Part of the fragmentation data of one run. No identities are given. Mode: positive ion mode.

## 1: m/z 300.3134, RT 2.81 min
93.070(58)
140.147(100)
141.099(49)
158.966(48)
162.971(94)
164.967(46)
171.128(68)
180.046(57)
180.985(51)
183.028(43)
194.096(57)
196.993(44)
197.189(62)
213.128(43)
220.930(58)
223.037(52)
224.994(56)
231.061(46)
239.236(57)
240.986(89)
241.990(55)
242.979(66)
257.247(75)
257.288(52)
260.137(63)
261.017(60)
262.830(45)
275.256(44)
281.084(57)
281.344(44)
283.172(52)
291.760(62)
292.277(44)
298.240(45)

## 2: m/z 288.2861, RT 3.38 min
94.011(23)
106.086(71)
109.100(23)
131.107(22)
134.118(26)
144.984(29)
145.130(24)
146.984(27)
158.121(28)
162.971(28)
175.852(33)
201.039(24)
208.089(27)
220.938(28)
224.094(32)
226.040(26)
227.200(100)
228.202(31)
234.139(29)
240.124(38)
247.078(24)
248.937(32)
257.240(23)
259.085(26)
260.119(44)
263.131(25)
266.983(23)
268.259(25)
269.101(24)
269.195(34)
273.225(57)
277.045(23)
279.229(26)
281.128(27)
286.246(26)
286.314(59)

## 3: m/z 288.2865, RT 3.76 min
88.076(16)
106.085(100)
106.119(11)
144.103(16)
158.122(14)
162.973(12)
166.968(11)
171.152(14)
182.939(11)
183.171(17)
202.852(11)
211.088(13)
226.219(13)
227.200(58)
228.202(13)
241.013(15)
245.267(14)
248.973(9)
260.118(16)
270.248(14)
273.216(17)
286.280(17)
286.311(28)

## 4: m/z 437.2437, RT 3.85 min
153.063(53)
161.015(64)
161.994(57)
221.143(64)
223.094(100)
283.130(68)
291.193(62)
297.949(54)
298.895(55)
310.241(51)
310.970(69)
321.244(49)
323.145(86)
326.013(64)
363.287(51)
368.873(55)
374.243(58)
394.192(54)
421.294(54)
427.514(73)
431.018(55)
435.305(80)

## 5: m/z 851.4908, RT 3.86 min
135.007(9)
158.956(9)
270.241(7)
310.234(7)
313.188(7)
437.193(100)
438.195(28)
439.181(5)
439.208(18)
452.164(8)
457.189(7)
482.857(11)
560.265(7)
567.135(9)
599.108(9)
600.170(7)
648.007(8)
673.041(8)
674.901(8)
678.058(8)
741.044(8)
765.893(9)
769.239(9)
777.374(8)
785.742(9)
789.115(8)
808.002(8)

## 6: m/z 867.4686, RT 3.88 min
196.054(5)
296.080(5)
302.182(4)
309.151(5)
310.237(5)
354.915(6)
424.892(6)
429.821(4)
437.196(12)
453.168(100)
454.172(14)
455.167(11)
522.141(4)
526.178(5)
553.849(5)
553.914(4)
599.823(4)
606.892(6)
621.048(4)
658.892(7)
661.203(5)
688.728(5)
716.771(6)
745.835(4)
754.616(5)
788.791(4)
822.989(4)
824.954(4)

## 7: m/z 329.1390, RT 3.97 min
142.047(23)
157.113(23)
188.168(17)
189.062(21)
195.956(19)
201.039(22)
205.191(24)
208.888(16)
219.020(23)
245.039(23)
257.045(19)
260.892(18)
261.040(20)
267.202(12)
269.270(18)
273.038(44)
274.047(20)
286.052(21)
287.183(19)
298.047(17)
299.042(26)
307.899(17)
309.056(17)
309.083(22)
312.069(33)
327.083(100)
327.160(22)

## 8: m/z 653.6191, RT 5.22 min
135.004(3)
147.992(2)
226.951(3)
269.956(3)
319.224(3)
336.221(2)
337.202(2)
337.410(3)
338.193(3)
338.229(10)
338.266(100)
338.350(3)
338.961(4)
339.123(3)
339.270(25)
339.983(2)
340.270(5)
382.923(3)
389.961(3)
417.149(3)
439.954(3)
489.952(3)
518.115(2)
534.821(3)
561.262(3)
589.336(3)
594.944(2)

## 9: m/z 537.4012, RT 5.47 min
90.974(62)
143.061(60)
156.951(85)
172.067(78)
188.105(100)
189.054(91)
194.075(88)
226.106(76)
226.950(55)
230.959(74)
304.855(88)
380.746(52)
401.059(83)
420.824(66)
423.740(62)
507.507(71)
519.484(83)
528.499(62)
535.364(47)

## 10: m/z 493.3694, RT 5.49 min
111.046(100)
158.966(68)
171.064(59)
209.043(82)
243.118(80)
247.113(75)
279.881(70)
295.064(77)
335.786(70)
393.171(70)
413.266(64)
419.267(62)
421.223(68)
422.210(77)
431.998(82)
455.301(64)
490.597(100)
491.263(82)

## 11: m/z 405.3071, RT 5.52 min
162.950(56)
190.915(36)
199.091(68)
256.934(57)
259.156(53)
262.186(64)
269.140(48)
293.129(100)
294.138(49)
309.897(47)
323.076(60)
325.072(59)
355.170(77)
379.857(47)
387.247(49)

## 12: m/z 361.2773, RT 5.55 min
156.134(100)
158.964(73)
180.081(92)
228.931(84)
229.096(71)
248.886(75)
302.109(73)
305.143(96)
319.203(84)
323.044(73)
323.212(78)
359.187(75)

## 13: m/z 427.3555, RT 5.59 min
103.054(3)
118.074(4)
121.067(6)
121.095(3)
122.076(4)
133.086(23)
135.082(4)
135.124(4)
147.081(3)
165.090(13)
166.094(4)
175.119(3)
177.110(9)
185.898(3)
197.978(3)
199.957(4)
204.197(3)
209.118(10)
210.115(3)
221.131(5)
226.948(5)
230.968(3)
233.193(5)
277.217(11)
278.126(7)
278.231(4)
279.151(4)
315.178(100)
316.183(27)
317.186(6)
317.233(4)
330.885(4)
343.185(4)
371.169(3)
399.255(4)
419.189(3)

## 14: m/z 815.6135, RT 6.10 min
149.953(53)
218.927(57)
270.978(60)
318.251(53)
472.803(60)
485.278(77)
533.920(54)
533.998(56)
538.769(50)
548.792(51)
564.123(57)
615.831(56)
637.310(56)
655.268(49)
659.734(61)
686.795(84)
713.268(50)
713.735(50)
718.422(60)
725.426(53)
733.833(56)
740.241(50)
742.723(57)
753.292(100)
811.565(64)
812.533(40)

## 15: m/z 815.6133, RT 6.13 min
200.955(87)
226.953(80)
247.210(71)
283.117(75)
309.197(65)
309.232(69)
331.171(64)
340.864(76)
369.125(95)
388.843(67)
447.850(80)
454.970(69)
467.210(64)
507.776(73)
513.735(84)
540.891(67)
620.923(100)
652.730(64)
693.762(91)
703.801(69)
712.380(67)
766.953(64)
768.806(82)
811.545(73)
814.082(64)

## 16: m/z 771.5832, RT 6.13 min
226.957(39)
288.916(42)
294.934(47)
297.925(63)
327.891(40)
343.197(49)
419.038(41)
431.923(43)
497.399(41)
498.078(52)
507.964(62)
523.929(41)
565.945(60)
567.883(43)
571.102(41)
573.983(39)
587.275(42)
612.763(48)
613.887(40)
620.844(44)
624.817(69)
662.697(47)
676.860(57)
691.968(56)
692.480(47)
703.839(48)
767.528(100)

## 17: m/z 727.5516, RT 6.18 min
128.956(64)
226.957(65)
243.122(61)
250.185(67)
294.944(61)
322.915(51)
335.261(67)
351.277(55)
358.900(81)
386.245(52)
395.300(61)
399.215(61)
402.147(59)
441.190(72)
517.073(58)
521.803(52)
524.120(61)
545.956(54)
592.194(52)
619.817(52)
624.821(52)
641.354(52)
649.854(59)
723.500(100)
724.691(70)

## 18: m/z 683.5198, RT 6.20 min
135.003(88)
161.167(67)
171.059(76)
192.929(69)
200.955(78)
209.069(72)
259.114(85)
288.192(60)
288.925(65)
307.972(60)
347.033(81)
366.921(62)
367.177(67)
387.164(72)
389.226(65)
404.921(100)
419.220(76)
434.855(60)
436.209(79)
475.246(69)
478.688(60)
481.190(69)
577.764(60)
593.264(72)
593.943(65)
597.321(71)
605.845(64)
610.591(69)
617.302(64)
619.415(88)
645.397(64)
662.439(64)
667.385(72)
679.470(65)
680.378(71)
681.183(62)

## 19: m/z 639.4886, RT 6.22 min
111.045(63)
122.103(72)
143.069(60)
255.176(50)
271.141(60)
288.919(64)
301.162(54)
316.939(78)
331.228(69)
349.283(60)
358.169(57)
361.233(56)
395.806(49)
411.042(49)
420.848(54)
453.187(57)
553.299(100)
554.298(94)
567.312(60)
569.309(58)
573.395(53)
583.412(67)
603.135(89)
617.871(56)
636.455(51)
637.258(51)
637.431(50)

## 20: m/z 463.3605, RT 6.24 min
111.038(49)
144.078(76)
199.091(63)
254.144(65)
256.975(100)
267.939(55)
269.956(55)
309.122(52)
337.161(62)
353.828(61)
377.305(51)
389.218(51)
391.220(49)
401.177(59)
405.217(49)
421.178(49)
425.338(69)
460.163(56)
460.255(61)
460.772(61)

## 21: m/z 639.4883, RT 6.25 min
155.064(69)
170.092(69)
185.080(75)
199.089(69)
226.960(64)
228.958(100)
244.125(59)
271.148(69)
287.145(64)
288.929(64)
303.147(98)
339.295(73)
359.216(64)
362.983(81)
364.315(78)
391.187(59)
392.913(71)
441.302(75)
470.200(66)
488.793(61)
509.822(100)
519.727(71)
546.815(59)
553.298(54)
554.305(56)
556.307(59)
567.314(49)
569.100(61)
621.417(92)
637.242(68)
637.487(93)

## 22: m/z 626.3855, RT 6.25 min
140.956(79)
146.060(67)
194.935(90)
220.947(77)
258.947(75)
265.959(73)
287.145(100)
308.905(87)
311.295(73)
327.937(75)
353.199(83)
421.901(67)
488.068(75)
494.025(67)
501.827(81)
530.966(71)
549.499(92)
556.321(75)
558.911(79)
608.773(92)
624.372(67)
624.871(77)

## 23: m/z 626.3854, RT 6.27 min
106.085(53)
135.005(55)
158.967(62)
223.183(60)
239.948(58)
270.987(48)
287.148(96)
288.161(58)
288.920(100)
306.883(64)
330.168(55)
421.117(49)
436.928(51)
495.295(58)
519.817(56)
535.243(59)
539.261(51)
567.866(60)
569.052(48)
611.397(48)
623.388(49)

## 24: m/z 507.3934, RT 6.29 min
110.036(51)
140.064(43)
155.104(45)
165.086(51)
180.996(40)
215.088(100)
230.116(45)
243.119(55)
261.129(43)
266.872(55)
302.832(52)
342.205(57)
359.706(58)
362.107(45)
372.273(50)
373.911(61)
381.185(39)
389.343(43)
407.487(58)
410.316(60)
433.242(41)
450.678(52)
469.915(52)
483.230(55)
489.542(57)
500.923(42)
505.300(53)

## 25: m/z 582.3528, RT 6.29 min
117.071(64)
198.985(52)
214.916(70)
226.954(54)
243.126(70)
243.944(54)
271.066(67)
272.122(67)
301.142(100)
313.878(52)
332.925(59)
344.886(64)
363.043(55)
365.398(83)
377.220(58)
400.942(64)
450.987(52)
452.966(57)
477.199(59)
498.187(52)
498.965(58)
502.817(57)
503.161(61)
510.846(64)
512.462(55)
534.327(88)
577.486(54)

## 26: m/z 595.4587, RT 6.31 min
127.031(51)
156.069(47)
171.064(38)
200.093(42)
226.950(100)
232.094(45)
235.096(39)
249.212(35)
259.114(44)
262.114(57)
271.156(60)
278.175(42)
288.151(40)
347.174(35)
355.218(40)
370.834(40)
375.192(45)
376.230(36)
471.266(47)
479.384(42)
487.294(37)
490.788(37)
499.605(40)
508.756(37)
509.266(32)
524.287(41)
546.838(34)
571.452(36)
585.413(34)
592.418(37)
592.962(46)
593.117(40)

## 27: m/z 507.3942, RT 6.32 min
112.047(80)
113.058(80)
127.033(72)
140.067(72)
145.102(82)
155.074(76)
171.064(72)
174.049(80)
215.089(74)
232.087(100)
244.787(84)
259.110(74)
277.104(88)
287.155(78)
288.154(90)
290.056(72)
320.341(100)
324.959(80)
381.191(86)
420.194(84)
421.210(88)
421.276(82)
422.231(92)
435.234(72)
448.218(78)
465.813(80)

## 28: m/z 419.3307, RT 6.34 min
149.026(100)
150.013(55)
155.072(80)
161.898(68)
166.087(62)
169.104(62)
187.086(49)
200.100(56)
234.910(49)
238.978(80)
245.978(54)
268.989(56)
273.170(58)
285.108(66)
293.137(85)
329.195(63)
344.073(69)
350.880(63)
367.145(49)
383.210(51)

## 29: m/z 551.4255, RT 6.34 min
128.956(47)
130.020(40)
131.096(43)
157.078(38)
177.108(36)
183.098(49)
199.096(39)
201.070(40)
215.088(37)
222.978(51)
223.882(37)
224.117(57)
226.954(43)
241.176(54)
244.121(41)
249.049(44)
259.130(46)
263.165(44)
280.150(48)
284.967(39)
287.192(38)
288.147(41)
303.150(47)
318.840(40)
350.925(36)
400.937(54)
465.247(100)
485.358(47)
490.991(41)
493.207(40)
493.269(44)
510.985(42)
526.006(40)
526.983(48)
527.988(60)
543.784(38)

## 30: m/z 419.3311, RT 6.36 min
63.937(30)
144.042(25)
149.023(100)
155.071(26)
167.033(25)
173.139(28)
182.033(28)
217.101(26)
284.172(26)
293.133(36)
302.904(27)
305.835(26)
316.191(23)
318.183(24)
330.924(31)
339.071(26)
349.182(23)
350.902(31)
353.895(26)
362.883(26)
384.134(30)
384.919(24)
390.207(34)
392.712(31)
393.872(24)
397.748(24)
416.429(29)
417.144(42)
417.266(30)
417.669(24)

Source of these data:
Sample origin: Cyanobacteria
Acquired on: maXis
Preparation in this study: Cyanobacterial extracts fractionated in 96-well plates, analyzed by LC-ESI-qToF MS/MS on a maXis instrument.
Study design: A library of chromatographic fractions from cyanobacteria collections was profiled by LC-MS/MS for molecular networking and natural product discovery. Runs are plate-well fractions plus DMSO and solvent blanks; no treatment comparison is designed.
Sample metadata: method: LC-ESI-qToF MS/MS, maXis
Study: Cyanobacteria
